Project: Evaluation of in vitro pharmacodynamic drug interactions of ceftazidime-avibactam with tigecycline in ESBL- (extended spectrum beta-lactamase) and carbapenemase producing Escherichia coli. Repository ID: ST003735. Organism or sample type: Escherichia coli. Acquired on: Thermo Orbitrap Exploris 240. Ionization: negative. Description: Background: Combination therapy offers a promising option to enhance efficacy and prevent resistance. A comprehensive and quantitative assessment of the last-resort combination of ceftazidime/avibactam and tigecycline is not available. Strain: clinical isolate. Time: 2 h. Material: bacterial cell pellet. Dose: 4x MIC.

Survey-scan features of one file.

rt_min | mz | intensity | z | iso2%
12.71 | 603.0034 | 1.3e5 | 1 | -
12.71 | 184.9858 | 1.3e5 | - | -
12.71 | 685.0060 | 1.3e5 | - | -
12.71 | 463.9781 | 1.1e5 | - | -
12.71 | 265.1479 | 9.3e4 | - | -
12.73 | 191.0199 | 1.4e6 | - | -
12.73 | 168.9813 | 9.9e4 | - | -
12.73 | 251.0037 | 8.4e4 | - | -
12.74 | 195.9059 | 9.9e5 | - | -
12.74 | 116.9286 | 5.1e5 | - | -
12.74 | 192.9115 | 3.6e5 | - | -
12.74 | 205.0354 | 1.7e5 | - | -
12.74 | 358.9481 | 8.0e4 | - | -
12.75 | 134.8949 | 7.9e5 | - | -
12.75 | 618.0851 | 4.1e5 | 1 | 6
12.75 | 259.0225 | 1.9e5 | - | -
12.75 | 237.9529 | 1.2e5 | 1 | -
12.75 | 356.1039 | 1.1e5 | - | -
12.75 | 196.9046 | 8.6e4 | 1 | -
12.76 | 61.0181 | 2.1e6 | - | -
12.76 | 65.0146 | 2.8e5 | - | -
12.76 | 106.0411 | 2.5e5 | - | -
12.76 | 421.9703 | 1.4e5 | 1 | -
12.77 | 420.0220 | 2.7e5 | 1 | -
12.79 | 61.0181 | 2.1e6 | - | -
12.79 | 404.0481 | 1.2e5 | - | -
12.79 | 442.0038 | 1.1e5 | - | -
12.80 | 233.0780 | 6.1e5 | 1 | -
12.80 | 133.0144 | 5.1e5 | - | -
12.80 | 154.9657 | 9.8e4 | - | -
12.80 | 570.0826 | 8.6e4 | - | -
12.81 | 134.0473 | 1.3e5 | - | -
12.82 | 246.0275 | 2.4e5 | - | -
12.82 | 248.0302 | 8.6e4 | - | -
12.83 | 249.0266 | 4.6e5 | - | -
12.83 | 269.0128 | 2.2e5 | - | -
12.83 | 124.0197 | 1.8e5 | - | -
12.83 | 246.0337 | 1.0e5 | - | -
12.83 | 345.0080 | 8.1e4 | - | -
12.84 | 165.0194 | 3.7e5 | 1 | -
12.84 | 312.0604 | 1.0e5 | - | -
12.84 | 360.9638 | 8.3e4 | - | -
12.84 | 284.9867 | 8.3e4 | - | -
12.86 | 83.0251 | 5.3e5 | - | -
12.86 | 106.0412 | 3.2e5 | - | -
12.86 | 359.0155 | 1.2e5 | - | -
12.86 | 366.9901 | 9.0e4 | - | -
12.86 | 509.0762 | 8.3e4 | - | -
12.87 | 219.0623 | 2.1e5 | 1 | -
12.87 | 343.0415 | 8.9e4 | - | -
12.88 | 138.9708 | 8.0e4 | - | -
12.90 | 60.0195 | 8.2e4 | - | -
12.91 | 165.0194 | 3.7e5 | - | -
12.92 | 338.5444 | 1.9e6 | 2 | -
12.92 | 678.0947 | 5.8e5 | 1 | 6
12.92 | 349.5355 | 1.2e5 | 2 | -
12.92 | 700.0770 | 8.7e4 | 1 | -
12.95 | 61.0181 | 1.9e6 | - | -
12.95 | 119.0171 | 2.8e5 | - | -
12.95 | 259.0225 | 1.2e5 | - | -
12.96 | 115.0038 | 1.1e6 | 1 | -
12.96 | 71.0139 | 3.6e5 | 1 | -
12.96 | 122.9799 | 1.2e5 | - | -
12.98 | 73.0295 | 4.2e5 | - | -
13.01 | 96.9697 | 8.6e5 | - | -
13.01 | 289.0331 | 4.0e5 | 1 | 2
13.05 | 314.9304 | 9.5e4 | - | -
13.08 | 235.9536 | 2.1e5 | - | -
13.09 | 194.9059 | 2.3e6 | - | -
13.09 | 85.0295 | 1.6e5 | - | -
13.09 | 111.0088 | 9.6e4 | - | -
13.09 | 374.0632 | 8.3e4 | 2 | -
13.10 | 61.0181 | 2.0e6 | - | -
13.10 | 173.0092 | 9.4e5 | 1 | 2
13.10 | 639.1085 | 6.2e5 | 1 | 7
13.10 | 129.0194 | 4.1e5 | 1 | -
13.10 | 189.0518 | 2.7e5 | 1 | -
13.10 | 384.0331 | 1.3e5 | 1 | -
13.11 | 156.9909 | 4.0e5 | - | -
13.11 | 313.9310 | 2.4e5 | - | -
13.11 | 203.0674 | 1.0e5 | - | -
13.11 | 288.9090 | 7.7e4 | - | -
13.13 | 232.9247 | 1.3e5 | - | -
13.13 | 242.1511 | 1.1e5 | 1 | -
13.20 | 61.0181 | 1.9e6 | - | -
13.20 | 423.0303 | 1.3e5 | - | -
13.21 | 194.9059 | 2.0e6 | - | -
13.22 | 402.9953 | 8.9e5 | 1 | 2
13.22 | 424.9773 | 9.9e4 | - | -
13.23 | 172.9580 | 3.0e5 | - | -
13.25 | 156.9910 | 3.8e5 | - | -
13.27 | 60.0189 | 7.7e4 | - | -
13.29 | 146.9661 | 5.1e5 | - | -
13.30 | 250.9816 | 2.1e5 | - | -
13.30 | 252.9786 | 8.7e4 | - | -
13.33 | 73.0295 | 4.5e5 | - | -
13.33 | 133.0143 | 2.6e5 | - | -
13.33 | 460.2052 | 1.9e5 | 1 | -
13.33 | 278.0005 | 1.9e5 | - | -
13.34 | 194.9059 | 1.8e6 | - | -
13.34 | 286.9120 | 1.6e5 | - | -
13.36 | 61.0181 | 1.9e6 | - | -
13.38 | 83.0251 | 5.6e5 | - | -
13.38 | 106.0411 | 3.7e5 | - | -
13.39 | 141.0170 | 2.2e6 | - | -
13.39 | 553.2238 | 5.1e5 | 1 | 5
13.39 | 575.2056 | 1.4e5 | 1 | -
13.40 | 61.0181 | 2.0e6 | - | -
13.40 | 569.1979 | 1.9e5 | 1 | -
13.40 | 265.1173 | 1.1e5 | 2 | -
13.40 | 591.1794 | 1.1e5 | 1 | -
13.42 | 61.0181 | 1.8e6 | - | -
13.43 | 96.9697 | 4.1e5 | - | -
13.43 | 179.0382 | 2.0e5 | - | -
13.43 | 356.1720 | 1.0e5 | 1 | -
13.44 | 141.0170 | 2.2e6 | - | -
13.44 | 96.9601 | 1.4e6 | - | -
13.44 | 89.0244 | 3.9e5 | - | -
13.44 | 483.2210 | 8.3e4 | - | -
13.45 | 259.0224 | 3.7e5 | 1 | -
13.45 | 165.0194 | 3.6e5 | - | -
13.46 | 223.0473 | 3.1e5 | 1 | -
13.46 | 340.9833 | 1.7e5 | - | -
13.47 | 83.0251 | 5.9e5 | - | -
13.47 | 339.0254 | 3.9e5 | - | -
13.47 | 106.0411 | 3.7e5 | - | -
13.47 | 149.0092 | 2.0e5 | - | -
13.47 | 138.9707 | 1.5e5 | - | -
13.47 | 133.9918 | 1.5e5 | - | -
13.47 | 237.9529 | 1.3e5 | - | -
13.47 | 364.0824 | 1.1e5 | - | -
13.48 | 195.9059 | 1.4e6 | 1 | 2
13.48 | 236.9529 | 1.0e6 | 1 | 2
13.48 | 191.0199 | 9.6e5 | 1 | -
13.48 | 272.8832 | 6.6e5 | - | -
13.48 | 192.9115 | 5.0e5 | - | -
13.48 | 73.0295 | 4.6e5 | - | -
13.48 | 174.9375 | 3.4e5 | - | -
13.48 | 65.0145 | 2.8e5 | - | -
13.48 | 196.8950 | 2.0e5 | - | -
13.48 | 205.0354 | 1.9e5 | 1 | -
13.48 | 252.9148 | 1.8e5 | - | -
13.48 | 196.9026 | 1.7e5 | 1 | -
13.48 | 273.8909 | 1.2e5 | 1 | -
13.48 | 196.9045 | 1.2e5 | 1 | -
13.48 | 265.1479 | 1.2e5 | - | -
13.48 | 98.9559 | 1.2e5 | - | -
13.48 | 273.8832 | 1.2e5 | - | -
13.48 | 216.9095 | 1.1e5 | - | -
13.48 | 311.1687 | 1.0e5 | 1 | -
13.48 | 304.9790 | 8.1e4 | - | -
13.49 | 315.9380 | 7.9e4 | 1 | -
13.51 | 117.9288 | 8.8e4 | - | -
13.53 | 116.9286 | 7.7e5 | - | -
13.53 | 73.0295 | 4.3e5 | - | -
13.54 | 170.8334 | 1.0e5 | - | -
13.56 | 141.0170 | 2.1e6 | - | -
13.56 | 61.0181 | 1.8e6 | - | -
13.56 | 386.0165 | 1.3e5 | 1 | -
13.64 | 258.0385 | 1.3e5 | - | -
13.65 | 141.0170 | 2.1e6 | - | -
13.65 | 314.9305 | 9.3e4 | - | -
13.66 | 61.9890 | 1.7e5 | 1 | -
13.67 | 106.0411 | 3.5e5 | - | -
13.68 | 73.0295 | 4.4e5 | - | -
13.68 | 146.9661 | 3.6e5 | - | -
13.70 | 184.9858 | 5.1e5 | 1 | -
13.71 | 89.0244 | 4.0e5 | - | -
13.71 | 286.9120 | 2.0e5 | - | -
13.71 | 232.9247 | 1.4e5 | - | -
13.72 | 313.9311 | 2.6e5 | - | -
13.73 | 172.9580 | 3.1e5 | - | -
13.73 | 517.2263 | 2.2e5 | 1 | -
13.73 | 278.0005 | 2.0e5 | - | -
13.75 | 250.9816 | 2.5e5 | - | -
13.75 | 210.9317 | 2.1e5 | - | -
13.76 | 252.9787 | 9.7e4 | - | -
13.77 | 158.9392 | 2.3e5 | - | -
13.80 | 61.0182 | 1.9e6 | - | -
13.81 | 288.9090 | 8.5e4 | - | -
13.82 | 208.9347 | 5.5e5 | - | -
13.83 | 235.9536 | 2.2e5 | - | -
13.85 | 158.9392 | 2.4e5 | - | -
13.85 | 220.9711 | 7.7e4 | - | -
13.86 | 808.6224 | 1.9e5 | 3 | -
13.86 | 356.0870 | 8.5e4 | 1 | -
13.87 | 106.0412 | 3.2e5 | - | -
13.87 | 340.1128 | 1.8e5 | 1 | -
13.88 | 429.0881 | 4.2e5 | 1 | 9
13.89 | 61.0182 | 1.9e6 | - | -
13.89 | 73.0295 | 4.5e5 | - | -
13.90 | 155.0019 | 6.9e5 | - | -
13.91 | 274.1409 | 2.8e5 | 1 | -
13.92 | 61.0181 | 2.0e6 | - | -
13.94 | 61.0181 | 2.2e6 | - | -
13.94 | 73.0295 | 4.9e5 | - | -
13.95 | 426.0225 | 2.1e5 | 1 | -
13.95 | 179.0383 | 2.0e5 | - | -
13.96 | 427.1239 | 4.3e5 | 1 | -
13.96 | 801.3243 | 2.3e5 | 1 | -
